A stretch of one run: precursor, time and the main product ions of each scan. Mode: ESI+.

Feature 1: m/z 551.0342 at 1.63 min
strong (>30%): 264.018 282.028 453.062
medium (5-30%): 120.081 124.148 238.040 256.047 261.799 420.297
weak (<5%): 84.044 103.957

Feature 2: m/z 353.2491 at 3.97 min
strong (>30%): 353.250
medium (5-30%): 70.065 81.070 86.097 93.070 95.086 101.060 105.069 107.085 120.081 143.845 145.101 157.101 159.117 171.115 183.118 187.832 197.132 211.148 225.164 227.141 335.237

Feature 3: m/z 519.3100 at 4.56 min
strong (>30%): 447.293 519.313
medium (5-30%): 86.096 148.004 448.297

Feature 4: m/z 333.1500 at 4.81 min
strong (>30%): 283.115 331.135 333.151
medium (5-30%): 90.948 201.037 203.051 215.052 281.098 285.129 329.120
weak (<5%): 72.937 91.055 128.964 144.959 227.054

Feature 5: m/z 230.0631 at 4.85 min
strong (>30%): 230.064
medium (5-30%): 70.065 84.960 174.900 189.037 192.910 210.922
weak (<5%): 122.119 145.064 145.100 161.042

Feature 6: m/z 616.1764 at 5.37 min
strong (>30%): 557.164 616.178
medium (5-30%): 498.150 558.165
weak (<5%): 86.096

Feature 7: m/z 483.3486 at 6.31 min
strong (>30%): 104.107 419.326
medium (5-30%): 73.966 167.980 283.155 410.398 420.328

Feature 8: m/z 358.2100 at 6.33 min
strong (>30%): 317.180 335.190
medium (5-30%): 56.050 353.202
weak (<5%): 70.020 80.899 84.960 95.086 236.137 331.900

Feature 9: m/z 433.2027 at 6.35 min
strong (>30%): 154.942 172.952 433.203
medium (5-30%): 136.931 190.963 192.957 210.968 212.984 228.978 405.161 415.189
weak (<5%): 198.968

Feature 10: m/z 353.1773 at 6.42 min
strong (>30%): 333.151 335.167 353.178
medium (5-30%): 237.056 255.067 331.136 336.170 351.163
weak (<5%): 72.937 90.948 165.036 251.073 279.103 285.129 311.189

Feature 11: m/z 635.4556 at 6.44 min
strong (>30%): 337.205
medium (5-30%): 319.193 338.208 355.216

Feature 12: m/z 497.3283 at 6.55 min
strong (>30%): 433.341 497.326
medium (5-30%): 104.107 184.073 375.300 434.343
weak (<5%): 86.097 307.235

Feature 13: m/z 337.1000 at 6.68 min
strong (>30%): 319.195 337.104
medium (5-30%): 241.013 297.342

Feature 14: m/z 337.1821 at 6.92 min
strong (>30%): 335.167 337.182
medium (5-30%): 333.152
weak (<5%): 72.937 81.070 90.948 116.964 142.979 158.057 165.000 251.074 255.068 257.083 300.002 329.122

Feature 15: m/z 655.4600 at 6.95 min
strong (>30%): 337.183 355.194
medium (5-30%): 335.167 336.175 338.186
weak (<5%): 59.050 83.959 259.062 536.513 602.654 642.806

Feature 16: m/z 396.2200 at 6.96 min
strong (>30%): 169.026 337.183 355.194
medium (5-30%): 113.000 215.057 271.084 335.167 338.187
weak (<5%): 57.070 83.085 189.006 336.186 353.181 373.191

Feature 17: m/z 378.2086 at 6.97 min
strong (>30%): 335.166 337.182 355.194
medium (5-30%): 123.044 361.274 378.209
weak (<5%): 100.867 132.926 165.037 166.980 199.035 199.133 243.067 353.176 356.199

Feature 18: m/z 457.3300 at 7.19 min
strong (>30%): 457.327
medium (5-30%): 169.027 321.278 322.281 359.123
weak (<5%): 58.967 108.116 139.974

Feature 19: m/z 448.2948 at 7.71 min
strong (>30%): 186.968 299.235 448.295
medium (5-30%): 204.979
weak (<5%): 110.867 168.957 175.110 279.316 287.189 332.213 351.427 395.163

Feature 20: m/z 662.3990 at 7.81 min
strong (>30%): 359.167
medium (5-30%): 55.935 59.050 72.937 90.948 131.950 150.985 155.987 165.001 165.972 183.982 213.270 239.037 248.049 349.689 358.160 360.170

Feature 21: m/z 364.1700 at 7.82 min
strong (>30%): 132.995 142.980 144.996 156.996 159.011 168.996 171.012 176.985 185.027 187.006 191.001 201.022 203.002 205.017 211.007 213.022 225.022 227.038 231.032 265.053 364.167
medium (5-30%): 183.011

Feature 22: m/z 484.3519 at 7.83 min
strong (>30%): 321.278 484.352
medium (5-30%): 353.815 443.120
weak (<5%): 51.995 59.050 88.900 125.128 180.115 251.731 272.975 340.665 349.212

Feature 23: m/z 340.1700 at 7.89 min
strong (>30%): 176.986 191.001 205.017 227.037
medium (5-30%): 132.996 144.996 156.996 159.011 169.033 171.011 172.990 173.027 181.032 183.048 185.027 187.006 192.004 201.021 203.002 213.022 241.053 340.166

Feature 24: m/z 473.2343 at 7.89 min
strong (>30%): 168.958 186.968 204.979 473.233
medium (5-30%): 90.977 172.953 441.207 459.220
weak (<5%): 104.053 150.947 209.973

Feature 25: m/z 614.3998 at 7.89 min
strong (>30%): 334.159
medium (5-30%): 55.935 151.978 165.971 275.072 277.088 278.097 295.100 332.143 335.164
weak (<5%): 72.938 90.948 128.962 129.972 183.982 232.874 330.129 383.805

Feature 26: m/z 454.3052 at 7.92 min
strong (>30%): 454.305
medium (5-30%): 158.034 319.261 421.211
weak (<5%): 62.982 75.064 156.963 165.092 390.365 422.214 447.455

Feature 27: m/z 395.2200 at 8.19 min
strong (>30%): 116.972 158.995 173.011 174.990 177.006 189.006 313.167 331.178 349.189
medium (5-30%): 116.984 131.000 145.016 157.016 170.995 181.052 185.011 187.027 191.021 199.026 203.021 209.084 367.200

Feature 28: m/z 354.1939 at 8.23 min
strong (>30%): 116.972 116.985 131.000 158.996 173.011 174.990 177.006 189.006
medium (5-30%): 95.016 143.001 145.016 157.016 167.036 170.995 181.052 185.011 187.027 191.022 199.026 203.022 331.177 349.190

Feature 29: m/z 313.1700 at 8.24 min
strong (>30%): 116.985 145.017 174.990 177.006 189.005 308.900
medium (5-30%): 131.000 143.000 157.016 158.995 167.036 170.995 173.012 181.053 187.027 191.021 203.021 204.890 213.042 218.869 225.206 233.226

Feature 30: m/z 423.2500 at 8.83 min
strong (>30%): 116.972 158.995 173.011 174.990 177.006 189.006 203.021 341.199 359.209 377.220
medium (5-30%): 116.985 131.000 143.000 145.016 167.037 170.995 181.052 185.011 187.027 191.021 195.068 199.027

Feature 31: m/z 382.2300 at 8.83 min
strong (>30%): 158.995 173.011 174.990 177.006 187.027 189.006 203.021
medium (5-30%): 116.972 116.984 131.000 145.016 157.016 159.117 169.053 170.995 181.052 185.011 191.021 195.068 199.027 215.059 359.212

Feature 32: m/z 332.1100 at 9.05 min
strong (>30%): 196.974 214.985 219.990 238.001
medium (5-30%): 91.054 168.979 240.269

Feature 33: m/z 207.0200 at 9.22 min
strong (>30%): 115.964 133.975
medium (5-30%): 116.972 165.113 165.991 184.002
weak (<5%): 113.964 156.991 166.097

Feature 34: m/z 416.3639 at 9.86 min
strong (>30%): 151.075
medium (5-30%): 150.068 177.091 191.107 416.365
weak (<5%): 152.081 205.123

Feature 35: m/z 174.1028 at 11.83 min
strong (>30%): 133.930 150.966 151.941 174.103
medium (5-30%): 82.928 92.904 116.972 123.955 132.955 150.941 151.967 168.976 169.952
weak (<5%): 91.904 124.956 133.076 141.965

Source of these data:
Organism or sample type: Mus musculus
Acquired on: Q Exactive
Study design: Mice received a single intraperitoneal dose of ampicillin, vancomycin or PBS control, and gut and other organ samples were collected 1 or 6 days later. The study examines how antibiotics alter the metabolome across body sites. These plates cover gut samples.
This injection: method: reverse phase C18, positive ESI, Q Exactive; extract: methanol-water (1:1); material: caecum
Project: ABX 3D Mouse Plates 1-16
